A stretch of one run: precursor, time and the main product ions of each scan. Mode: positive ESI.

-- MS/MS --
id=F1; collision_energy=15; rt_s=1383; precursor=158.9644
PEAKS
(100.9332, 45) (109.0140, 94) (113.9617, 61) (116.9750, 59) (118.0423, 61) (129.0690, 57) (129.0739, 62) (142.0767, 100) (143.0753, 35) (151.8594, 31)
(157.0882, 31)

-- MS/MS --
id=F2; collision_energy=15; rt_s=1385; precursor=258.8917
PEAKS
(114.9403, 22) (116.9241, 24) (135.9824, 30) (144.0993, 20) (158.9162, 17) (171.0883, 19) (184.8617, 44) (186.0221, 19) (190.8734, 100) (193.9982, 21)
(197.9521, 25) (198.9308, 42) (199.7798, 21) (200.9244, 65) (200.9314, 38) (201.8807, 24) (202.9214, 52) (205.0222, 44) (218.9296, 44) (218.9351, 22)
(222.8702, 29)

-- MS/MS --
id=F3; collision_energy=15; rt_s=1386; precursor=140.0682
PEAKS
(102.0131, 60) (105.5731, 28) (112.4909, 74) (114.2711, 56) (116.7547, 100) (117.5702, 55) (120.1020, 64)

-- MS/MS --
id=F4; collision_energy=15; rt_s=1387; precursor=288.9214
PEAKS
(106.9467, 25) (118.9029, 23) (135.9595, 45) (145.8727, 25) (156.8674, 29) (156.8897, 100) (172.8589, 78) (172.8641, 23) (173.8666, 34) (191.9079, 49)
(191.9305, 51) (192.8731, 59) (200.9001, 31) (201.8829, 23) (202.9304, 51) (203.8970, 91) (206.9009, 23) (210.8782, 22) (210.8835, 62) (212.8767, 24)
(214.8523, 37) (221.7937, 25) (224.9100, 28) (226.9367, 30) (232.8844, 45) (233.8980, 32) (234.9040, 25) (236.0476, 23) (238.8904, 26) (247.0272, 45)
(248.8568, 44) (251.0229, 64) (254.8464, 32) (254.9699, 43) (259.3065, 24) (270.9174, 24)

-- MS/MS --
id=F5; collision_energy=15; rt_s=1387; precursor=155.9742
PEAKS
(141.0735, 100)

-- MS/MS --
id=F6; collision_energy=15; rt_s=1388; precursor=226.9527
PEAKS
(119.9016, 22) (126.9830, 8) (128.8933, 13) (130.8977, 13) (132.9046, 94) (133.9057, 34) (136.1102, 15) (136.9297, 9) (139.1177, 11) (145.0439, 17)
(145.9135, 15) (148.9082, 100) (149.9079, 28) (150.9147, 28) (164.9539, 23) (165.0704, 23) (166.9342, 16) (168.9229, 42) (169.9283, 12) (174.9031, 20)
(180.9830, 12) (185.9267, 12) (190.9247, 13) (200.1032, 31) (209.9394, 18) (211.9149, 8) (216.0914, 8)

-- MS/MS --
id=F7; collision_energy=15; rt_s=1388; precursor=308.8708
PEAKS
(111.8681, 12) (140.9571, 13) (154.9299, 14) (156.0779, 21) (158.8675, 14) (160.9345, 12) (162.9241, 11) (164.9319, 11) (172.8613, 10) (178.9264, 10)
(189.8750, 11) (205.8334, 10) (206.8128, 15) (209.8732, 100) (210.8816, 16) (211.8715, 44) (211.9085, 15) (212.9906, 17) (223.9210, 14) (224.9126, 35)
(224.9194, 17) (230.8427, 18) (232.8271, 15) (238.9924, 10) (241.8917, 10) (242.9302, 10) (244.8972, 10) (245.1055, 23) (250.8966, 20) (252.8982, 10)
(253.1213, 11) (255.9145, 10) (264.9462, 10) (268.9139, 24) (287.9253, 11) (299.9986, 16)

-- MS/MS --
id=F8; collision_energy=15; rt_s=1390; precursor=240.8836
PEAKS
(107.0710, 56) (128.9076, 34) (133.9061, 100) (133.9104, 18) (135.0786, 60) (135.1401, 56) (136.9034, 38) (136.9142, 38) (144.9121, 31) (151.9210, 21)
(152.8982, 40) (168.0802, 23) (177.0298, 28) (178.9044, 44) (180.9203, 26) (182.0049, 25) (192.9788, 25) (199.1803, 29) (202.9214, 26) (206.9072, 38)
(209.0855, 44)

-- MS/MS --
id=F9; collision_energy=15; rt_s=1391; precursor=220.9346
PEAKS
(102.9453, 67) (104.9561, 25) (105.0346, 36) (118.9186, 47) (119.0478, 67) (122.9482, 100) (127.0549, 28) (128.9106, 28) (130.8954, 32) (130.9089, 19)
(132.9035, 21) (132.9921, 23) (137.0079, 36) (145.9070, 22) (146.9669, 38) (150.9500, 37) (160.9621, 98) (162.9038, 19) (163.0423, 23) (163.0900, 28)
(168.0794, 25) (180.9155, 99) (185.9092, 19) (194.8937, 42) (205.0988, 25) (207.0276, 84) (219.0939, 40)

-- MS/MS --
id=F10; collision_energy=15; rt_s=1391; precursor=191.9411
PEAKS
(107.0465, 31) (107.0502, 100) (113.9528, 9) (116.9335, 8) (118.9201, 9) (122.9714, 8) (128.8928, 7) (132.9062, 38) (132.9142, 8) (133.0895, 9)
(134.8934, 12) (135.0451, 55) (136.9327, 7) (140.9600, 7) (150.9142, 8) (150.9272, 11) (165.0676, 8) (167.9286, 12) (175.9212, 9)

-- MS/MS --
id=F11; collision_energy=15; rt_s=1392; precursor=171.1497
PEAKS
(120.9535, 31) (132.9680, 42) (134.0710, 28) (138.9639, 62) (142.0794, 66) (148.9015, 88) (154.9409, 30) (155.9771, 100)

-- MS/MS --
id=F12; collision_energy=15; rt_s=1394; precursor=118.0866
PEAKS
(118.0861, 100) (118.1729, 37)

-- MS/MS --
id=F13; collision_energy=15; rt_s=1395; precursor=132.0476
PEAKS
(108.0478, 100) (115.1490, 65)

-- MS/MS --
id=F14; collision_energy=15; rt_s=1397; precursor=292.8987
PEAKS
(116.0647, 41) (129.8599, 22) (142.9298, 30) (144.9252, 21) (147.0050, 23) (161.0694, 49) (162.9129, 58) (169.1004, 30) (169.8612, 23) (171.8607, 45)
(176.9163, 23) (180.8937, 55) (189.8423, 33) (193.8268, 23) (195.8849, 29) (203.9716, 100) (205.8786, 23) (207.9821, 19) (210.1389, 45) (212.8820, 32)
(216.0314, 23) (220.8841, 22) (231.1107, 27) (232.9077, 53) (233.1134, 60) (233.8406, 51) (234.8403, 55) (234.9289, 71) (242.8952, 41) (248.8834, 52)
(251.0206, 19) (251.0472, 29) (253.0121, 48) (254.0804, 19) (256.8242, 32) (260.8927, 40)

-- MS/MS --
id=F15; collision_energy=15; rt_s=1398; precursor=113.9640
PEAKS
(104.9750, 79) (110.6328, 100) (112.1745, 100)

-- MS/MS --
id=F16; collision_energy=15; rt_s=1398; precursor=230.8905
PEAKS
(103.0544, 8) (104.9570, 7) (112.8975, 10) (112.9223, 26) (116.9236, 12) (120.9551, 7) (129.0684, 13) (130.8989, 8) (132.9044, 100) (133.9032, 15)
(134.9202, 7) (140.9125, 7) (142.9273, 20) (146.9212, 10) (148.9101, 43) (149.9086, 17) (150.9165, 19) (152.9139, 8) (154.9555, 9) (158.9286, 7)
(164.1409, 12) (166.1733, 13) (170.9129, 17) (172.9276, 12) (172.9327, 32) (175.0098, 26) (180.9179, 24) (190.9470, 9) (191.8992, 18) (191.9419, 14)
(199.9479, 8) (229.0975, 9)

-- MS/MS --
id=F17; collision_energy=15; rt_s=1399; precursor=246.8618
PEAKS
(100.9273, 31) (110.9041, 67) (117.9230, 21) (118.9172, 28) (124.9282, 21) (128.8926, 23) (131.8976, 25) (132.9010, 31) (132.9185, 51) (146.9026, 22)
(146.9196, 89) (149.1360, 26) (149.9067, 98) (154.9000, 24) (157.1248, 22) (160.1107, 21) (172.0538, 40) (172.8589, 30) (172.9353, 63) (174.9532, 43)
(177.0065, 21) (182.9318, 25) (188.9039, 100) (189.9060, 48) (190.9096, 56) (190.9277, 25) (198.9280, 23) (204.9217, 26) (205.0473, 29) (205.0729, 30)
(206.9143, 26) (206.9186, 73) (207.0360, 22) (212.9438, 26) (216.9383, 27) (222.9736, 25)

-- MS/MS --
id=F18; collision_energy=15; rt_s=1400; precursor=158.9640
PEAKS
(102.9989, 100) (115.0535, 73) (129.0714, 69)

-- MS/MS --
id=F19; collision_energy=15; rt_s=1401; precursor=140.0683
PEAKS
(100.4495, 100) (100.9541, 38) (111.1253, 72) (111.3983, 27) (113.5784, 40) (134.6457, 95)

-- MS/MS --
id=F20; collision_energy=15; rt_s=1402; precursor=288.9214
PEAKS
(112.8998, 20) (128.8733, 36) (129.8645, 18) (130.8704, 19) (134.9136, 30) (138.9148, 51) (144.0720, 21) (144.8701, 19) (147.0061, 24) (154.9305, 22)
(155.9054, 29) (158.8682, 30) (162.8783, 53) (169.8736, 18) (172.8582, 25) (172.8643, 100) (186.8788, 18) (188.0779, 18) (193.8829, 16) (194.8746, 27)
(200.8997, 24) (202.8665, 21) (202.8809, 52) (202.9214, 24) (210.8784, 38) (212.9108, 37) (214.8274, 28) (218.9128, 24) (219.9042, 28) (229.8388, 21)
(229.8664, 27) (230.8949, 90) (234.8926, 16) (242.0957, 35) (250.8761, 22) (255.8437, 29)

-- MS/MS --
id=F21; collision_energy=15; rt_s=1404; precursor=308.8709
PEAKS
(108.0445, 46) (112.0302, 18) (116.8958, 18) (122.9479, 52) (130.9213, 30) (137.8782, 30) (140.9608, 26) (153.0018, 22) (154.0574, 23) (158.9323, 33)
(160.8636, 28) (173.8598, 18) (176.8971, 19) (186.8997, 23) (189.8632, 39) (195.8895, 19) (196.8911, 20) (209.8724, 100) (210.8771, 68) (214.8309, 31)
(220.9315, 18) (222.9073, 18) (224.9163, 20) (227.8842, 25) (228.8969, 17) (229.8732, 20) (229.8861, 20) (230.9014, 30) (235.8508, 20) (246.8939, 25)
(250.2715, 19) (250.9032, 88) (255.8527, 18) (258.9085, 23) (261.8645, 23) (268.9101, 17)

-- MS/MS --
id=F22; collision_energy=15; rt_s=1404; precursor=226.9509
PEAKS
(119.8974, 22) (122.9240, 31) (123.9219, 32) (136.9066, 57) (146.9202, 46) (148.9095, 34) (149.9060, 41) (150.9122, 22) (150.9158, 29) (156.0899, 22)
(158.9437, 57) (160.9875, 36) (166.9218, 29) (167.9191, 100) (168.9213, 24) (169.9142, 26) (172.9216, 59) (181.0858, 53) (187.8328, 32) (189.2163, 28)
(190.9288, 54) (202.1167, 61) (213.0734, 42) (213.8999, 20) (214.1295, 24)

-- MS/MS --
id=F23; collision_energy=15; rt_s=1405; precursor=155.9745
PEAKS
(113.9650, 100) (114.9587, 83) (141.0469, 78)

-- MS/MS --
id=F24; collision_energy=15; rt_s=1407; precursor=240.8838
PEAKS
(111.9730, 61) (124.9610, 46) (128.0183, 35) (130.8725, 33) (132.9047, 30) (133.9134, 87) (134.9033, 35) (138.8912, 52) (142.8855, 43) (149.9065, 100)
(150.9164, 57) (151.8991, 33) (153.9711, 52) (156.9250, 36) (157.0126, 47) (162.9250, 33) (168.0802, 30) (168.9261, 46) (171.8999, 70) (176.9890, 54)
(178.9316, 98) (182.9341, 78) (192.8878, 41) (193.9821, 33) (195.8747, 33) (197.0553, 37) (200.0753, 37) (224.8992, 37)

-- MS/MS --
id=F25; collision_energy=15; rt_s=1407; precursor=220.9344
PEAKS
(117.9236, 22) (118.0866, 23) (118.9165, 15) (118.9194, 31) (119.0846, 17) (120.0858, 27) (122.9501, 39) (125.9152, 37) (132.9036, 26) (137.9667, 21)
(138.9647, 16) (140.9597, 41) (147.9048, 100) (148.9101, 21) (149.9166, 27) (150.9164, 20) (151.9173, 18) (151.9263, 28) (152.9256, 29) (156.9250, 25)
(157.0892, 50) (158.9483, 30) (162.9779, 23) (165.9075, 56) (165.9121, 12) (168.9241, 15) (177.0581, 91) (178.1209, 45) (178.9098, 33) (179.1092, 45)
(205.0505, 26) (207.0361, 25)

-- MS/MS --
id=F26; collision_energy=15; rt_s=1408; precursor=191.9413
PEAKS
(107.0442, 20) (107.0488, 82) (107.9592, 62) (112.9306, 24) (124.9688, 29) (132.9011, 38) (132.9061, 66) (133.8946, 29) (135.0461, 100) (136.0441, 69)
(136.9318, 26) (150.8786, 67) (150.9147, 26) (151.9025, 36) (152.9049, 26) (165.0696, 29) (175.9206, 40)

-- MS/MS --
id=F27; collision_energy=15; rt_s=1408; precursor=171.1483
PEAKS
(101.9656, 25) (106.9552, 23) (110.9516, 35) (115.0575, 46) (120.9546, 100) (128.0406, 37) (130.9670, 81) (132.9589, 57) (142.8209, 89) (156.9617, 63)
(156.9746, 29) (159.0866, 33) (159.0920, 15)

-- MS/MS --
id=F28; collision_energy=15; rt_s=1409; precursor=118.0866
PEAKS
(108.6644, 14) (110.9339, 9) (111.8612, 33) (115.7125, 27) (116.2973, 50) (118.0869, 100)

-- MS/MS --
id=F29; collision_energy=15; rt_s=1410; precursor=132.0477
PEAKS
(106.3188, 39) (110.3014, 31) (113.9602, 43) (117.0684, 34) (121.6341, 67) (132.0470, 100)

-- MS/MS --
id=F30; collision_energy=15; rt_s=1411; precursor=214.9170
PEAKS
(102.9613, 28) (106.9511, 42) (118.9213, 18) (124.9642, 18) (131.9101, 30) (135.9082, 82) (136.8178, 37) (136.9079, 21) (140.9095, 28) (148.1129, 25)
(149.9253, 25) (173.9593, 18) (182.9244, 24) (187.1111, 42) (207.1729, 100)

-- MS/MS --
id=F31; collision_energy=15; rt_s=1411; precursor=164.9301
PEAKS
(101.1388, 20) (107.0370, 22) (120.0477, 20) (130.9877, 28) (132.9034, 9) (135.0100, 9) (136.8910, 100) (149.0466, 9)

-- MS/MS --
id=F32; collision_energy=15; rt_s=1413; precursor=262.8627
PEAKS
(106.9669, 25) (110.0987, 36) (111.9011, 22) (112.8987, 36) (118.8723, 27) (123.0882, 18) (126.8759, 17) (128.8717, 43) (133.9144, 89) (134.9030, 22)
(134.9092, 26) (134.9432, 20) (155.8976, 17) (162.9083, 86) (164.9310, 21) (171.8483, 28) (172.8641, 32) (176.1206, 30) (178.9022, 52) (180.9169, 20)
(181.1036, 38) (184.9120, 21) (192.0950, 18) (198.9315, 100) (202.9153, 43) (202.9232, 38) (202.9314, 21) (206.8789, 18) (212.8766, 17) (219.1085, 20)
(223.9797, 24) (246.1456, 27)

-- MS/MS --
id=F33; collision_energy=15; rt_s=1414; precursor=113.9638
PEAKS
(103.0786, 100) (107.5973, 70)

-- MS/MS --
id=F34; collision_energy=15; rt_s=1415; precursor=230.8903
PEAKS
(116.9311, 9) (119.0845, 11) (126.9620, 10) (128.8977, 9) (128.9431, 25) (129.9030, 13) (130.8953, 15) (131.0778, 11) (131.8976, 9) (132.9036, 100)
(132.9598, 13) (133.1034, 22) (134.8937, 9) (140.9141, 19) (141.0574, 26) (144.9244, 18) (148.9094, 8) (150.9141, 73) (153.1801, 11) (159.9454, 15)
(166.9032, 9) (168.9242, 17) (168.9718, 14) (170.8727, 12) (170.9178, 9) (171.9378, 9) (172.8593, 22) (173.9084, 11) (175.9169, 15) (185.0128, 14)
(191.9346, 12) (198.9188, 16) (198.9280, 13) (198.9342, 10) (216.9261, 20) (223.8866, 11)

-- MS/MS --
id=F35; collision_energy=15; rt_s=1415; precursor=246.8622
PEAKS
(100.9268, 46) (114.9134, 23) (116.9477, 34) (120.9282, 96) (129.9369, 33) (132.9044, 51) (134.0595, 24) (143.0843, 63) (143.9179, 47) (144.9173, 52)
(144.9535, 62) (149.8985, 43) (150.9131, 53) (156.9623, 27) (159.0600, 22) (161.1086, 90) (161.9095, 71) (162.9062, 55) (163.9225, 42) (167.9144, 32)
(172.8622, 77) (182.9288, 30) (188.9044, 83) (188.9090, 100) (189.0009, 22) (191.0757, 42) (192.9833, 29) (198.0289, 51) (198.9126, 32) (200.9462, 33)
(205.1526, 61) (206.9164, 44) (207.9836, 33) (208.9139, 37) (231.8306, 25) (236.9457, 28)

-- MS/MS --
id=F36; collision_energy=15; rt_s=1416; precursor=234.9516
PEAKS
(111.8891, 53) (112.9689, 37) (131.9100, 31) (132.9030, 88) (133.8939, 18) (133.9112, 33) (134.8895, 14) (134.8927, 35) (134.9035, 18) (135.8931, 22)
(148.9094, 23) (148.9334, 20) (149.9038, 24) (150.9197, 24) (158.9254, 18) (175.8900, 40) (177.9202, 28) (180.9153, 19) (181.9193, 39) (187.9364, 40)
(190.9156, 19) (197.8744, 59) (198.9303, 19) (200.9253, 89) (200.9335, 100) (201.9257, 23) (216.1245, 66) (220.0731, 36)

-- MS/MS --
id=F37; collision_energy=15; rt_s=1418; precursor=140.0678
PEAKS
(100.9580, 40) (104.8353, 32) (128.4737, 68) (132.5533, 43) (138.0970, 100)

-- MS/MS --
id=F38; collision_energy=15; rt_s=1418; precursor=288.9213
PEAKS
(112.8992, 51) (120.0499, 92) (123.0767, 51) (127.8631, 74) (128.8678, 68) (128.8728, 68) (130.8953, 54) (140.9133, 59) (146.0139, 34) (152.8772, 38)
(169.8748, 46) (172.8619, 100) (178.0287, 66) (180.9421, 46) (189.8691, 82) (190.0650, 52) (196.8773, 90) (200.9398, 38) (202.8964, 62) (203.9061, 34)
(207.1511, 44) (210.8436, 36) (211.8851, 49) (211.9152, 71) (212.8340, 43) (224.9068, 38) (228.8695, 41) (230.8815, 48) (235.8787, 69) (236.8774, 100)
(248.8798, 39) (248.8900, 66) (251.0171, 67) (251.8006, 46) (254.8431, 89) (272.2449, 56)

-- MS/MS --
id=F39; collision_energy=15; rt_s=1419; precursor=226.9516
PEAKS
(103.9750, 49) (112.9209, 17) (118.9221, 47) (128.8965, 25) (132.9028, 82) (134.0396, 26) (134.9059, 19) (135.1490, 14) (140.9611, 58) (147.8675, 39)
(149.9073, 35) (149.9165, 25) (150.9155, 20) (151.9087, 20) (156.8590, 25) (158.9202, 34) (162.9337, 22) (166.9134, 38) (167.9204, 100) (168.0646, 39)
(169.9256, 20) (181.1561, 46) (184.1730, 15) (189.9330, 20) (190.9348, 15) (191.9164, 43) (193.9810, 21) (200.8180, 37) (202.1934, 19)

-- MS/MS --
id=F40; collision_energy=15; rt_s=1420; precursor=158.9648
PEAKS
(115.0544, 75) (129.0517, 45) (133.0647, 59) (141.9549, 36) (145.0768, 43) (155.1011, 100) (155.1802, 89)

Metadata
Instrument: Waters SYNAPT G2-S
